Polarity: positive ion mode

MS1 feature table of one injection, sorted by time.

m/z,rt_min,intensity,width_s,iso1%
599.177,4.30,2.3e1,6,-
182.993,4.30,1.6e1,5,-
738.110,4.30,1.0e1,3,-
487.035,4.30,8.1e0,4,-
155.009,4.32,2.9e1,9,-
577.166,4.32,2.4e1,4,-
102.095,4.33,2.8e1,11,-
279.178,4.33,1.8e1,4,-
338.102,4.33,1.2e1,3,-
112.020,4.34,1.4e1,6,-
139.978,4.35,1.1e1,6,-
142.974,4.35,1.0e1,8,-
151.040,4.35,9.1e0,6,-
130.009,4.35,6.1e0,7,-
184.989,4.35,5.3e0,5,-
741.231,4.36,1.5e1,3,-
115.967,4.36,7.1e0,6,-
100.513,4.37,8.6e0,7,-
811.129,4.38,3.8e1,3,-
159.977,4.38,7.5e0,5,-
105.037,4.39,2.1e1,2,-
756.206,4.40,2.6e1,4,-
110.026,4.40,9.1e0,4,-
624.156,4.41,2.8e1,4,-
520.351,4.41,2.6e1,3,-
841.134,4.41,3.5e1,4,-
421.070,4.41,1.4e1,3,-
732.661,4.41,9.1e0,3,-
1464.292,4.42,2.1e1,3,-
629.750,4.42,1.8e1,3,-
594.150,4.42,6.1e0,6,-
340.061,4.43,3.1e1,3,-
158.008,4.44,5.1e0,4,-
142.969,4.46,1.1e1,8,-
611.176,4.47,2.0e1,6,-
115.968,4.47,1.0e1,4,-
139.996,4.49,7.1e0,6,-
130.973,4.50,3.6e1,39,-
771.246,4.50,2.4e1,3,-
155.005,4.51,3.8e1,10,-
802.268,4.51,1.1e1,4,-
102.098,4.52,2.8e1,8,-
514.912,4.52,1.2e1,3,-
117.967,4.52,6.1e0,7,-
332.225,4.52,3.9e1,3,-
155.010,4.52,3.0e1,7,-
716.153,4.52,1.6e1,3,-
717.147,4.52,5.1e0,4,-
463.140,4.53,5.1e0,4,-
184.983,4.57,6.1e0,6,-
126.975,4.57,4.6e0,5,-
143.968,4.57,1.4e1,2,-
158.012,4.58,1.1e1,4,-
302.212,4.59,1.3e1,4,-
115.971,4.59,1.1e1,5,-
102.020,4.59,4.1e0,4,-
186.968,4.60,2.7e1,10,-
111.988,4.60,1.7e1,5,-
156.982,4.60,1.2e1,5,-
130.013,4.60,9.1e0,2,-
163.138,4.61,1.0e1,3,-
156.013,4.61,6.1e0,3,-
578.178,4.62,1.1e1,4,-
107.079,4.63,9.3e0,6,-
110.023,4.63,1.4e1,8,-
107.073,4.63,4.6e0,8,-
100.514,4.66,1.4e1,5,-
158.007,4.67,1.3e1,7,-
114.970,4.69,6.1e0,3,-
186.962,4.70,2.4e1,7,-
578.184,4.70,1.4e1,4,-
201.022,4.71,1.7e1,3,-
155.005,4.72,2.9e1,4,-
143.963,4.72,7.1e0,4,-
112.019,4.75,1.6e1,13,-
158.014,4.75,1.6e1,2,-
156.973,4.76,7.9e0,6,-
111.990,4.77,1.7e1,5,-
149.956,4.77,7.1e0,4,-
145.966,4.79,8.1e0,4,-
112.969,4.79,7.1e0,6,-
139.962,4.79,6.6e0,5,-
102.095,4.81,3.1e1,17,-
111.986,4.81,1.7e1,7,-
100.017,4.81,5.1e0,5,-
578.171,4.83,1.2e1,4,-
159.975,4.83,1.1e1,12,-
147.051,4.84,3.2e1,3,-
142.969,4.84,1.2e1,2,-
428.075,4.85,3.1e1,2,-
678.110,4.85,3.0e1,4,-
800.236,4.85,2.8e1,3,-
433.114,4.85,5.2e0,3,-
795.152,4.85,2.9e1,3,-
812.677,4.85,2.9e1,4,-
1571.472,4.85,1.7e1,3,-
1594.347,4.86,2.6e1,4,-
648.089,4.87,3.3e1,4,-
649.104,4.87,3.3e1,4,-
413.583,4.87,1.0e1,4,-
775.460,4.88,2.9e1,3,-
155.002,4.88,2.7e1,4,-
433.121,4.89,1.0e1,4,-
412.565,4.89,1.0e1,2,-
111.985,4.90,1.6e1,5,-
143.965,4.92,6.1e0,3,-
128.958,4.93,3.7e1,11,-
102.098,4.93,1.8e1,4,-
851.278,4.93,1.6e1,3,-
115.970,4.93,1.3e1,3,-
596.178,4.93,1.2e1,4,-
677.223,4.94,2.8e1,3,-
100.514,4.94,1.3e1,26,-
107.082,4.95,4.1e0,4,-
516.175,4.96,3.8e1,4,-
625.189,4.96,1.2e1,3,-
158.006,4.96,1.0e1,4,-
149.963,4.96,7.1e0,4,-
182.995,4.97,2.3e1,7,-
185.992,4.98,2.3e1,5,-
112.024,4.98,1.9e1,5,-
201.015,4.99,2.3e1,13,-
672.208,4.99,1.1e1,3,-
624.301,5.00,2.0e1,6,-
209.164,5.01,9.1e0,5,-
595.184,5.02,3.6e1,13,-
641.208,5.03,4.4e1,3,-
111.985,5.03,1.6e1,3,-
641.228,5.04,3.5e1,4,-
115.973,5.04,1.3e1,6,-
183.992,5.04,4.1e0,5,-
655.197,5.06,3.0e1,4,-
110.021,5.06,8.9e0,2,-
186.967,5.09,2.4e1,13,-
112.024,5.11,1.3e1,4,-
163.067,5.11,7.6e0,4,-
318.031,5.12,7.1e0,4,-
111.528,5.12,5.1e0,6,-
773.220,5.15,2.4e1,4,-
158.009,5.15,1.9e1,3,-
102.014,5.15,4.1e0,4,-
110.024,5.16,1.7e1,13,-
112.026,5.16,1.6e1,3,-
159.973,5.16,7.1e0,6,-
258.888,5.16,6.1e0,2,-
156.970,5.16,4.1e0,3,-
147.051,5.16,4.1e0,2,-
186.962,5.18,2.5e1,7,-
112.021,5.19,1.8e1,8,-
185.989,5.20,2.2e1,6,-
142.964,5.20,1.0e1,5,-
128.958,5.21,4.1e1,12,-
102.039,5.22,5.1e0,5,-
241.890,5.24,7.7e0,6,-
772.228,5.26,1.0e1,5,-
107.075,5.29,7.1e0,4,-
829.204,5.29,2.3e1,4,-
522.261,5.30,2.1e1,5,-
111.985,5.30,1.6e1,6,-
495.669,5.30,1.2e1,3,-
665.084,5.30,4.1e0,4,-
171.999,5.32,1.2e1,7,-
215.190,5.32,9.9e0,3,-
143.968,5.33,1.1e1,4,-
523.259,5.33,6.1e0,4,-
112.523,5.33,4.1e0,3,-
507.122,5.34,3.0e1,4,-
351.086,5.34,2.2e1,3,-
159.966,5.34,7.7e0,4,-
107.088,5.34,4.1e0,3,-
182.991,5.35,2.2e1,9,-
145.967,5.36,7.1e0,4,-
155.006,5.37,3.6e1,10,-
110.021,5.37,1.6e1,7,-
100.511,5.37,1.1e1,11,-
223.138,5.37,7.1e0,3,-
130.014,5.37,4.1e0,6,-
117.933,5.38,4.1e0,4,-
156.003,5.39,1.0e1,4,-
145.935,5.39,7.1e0,3,-
128.956,5.39,4.4e1,8,-
102.097,5.42,2.8e1,35,-
115.971,5.43,1.0e1,3,-
775.210,5.44,9.1e0,4,-
149.955,5.44,5.1e0,5,-
127.977,5.45,4.1e0,9,-
201.017,5.45,3.0e1,6,-
660.203,5.45,7.1e0,5,-
100.514,5.46,1.5e1,7,-
110.023,5.47,1.7e1,7,-
143.968,5.47,1.2e1,5,-
156.976,5.47,8.9e0,3,-
159.972,5.48,1.5e1,2,-
139.029,5.48,5.1e0,4,-
114.975,5.49,1.0e1,5,-
112.971,5.49,7.1e0,6,-
184.992,5.49,6.1e0,4,-
179.078,5.49,6.1e0,4,-
258.889,5.50,4.1e0,4,-
516.173,5.52,3.6e1,4,-
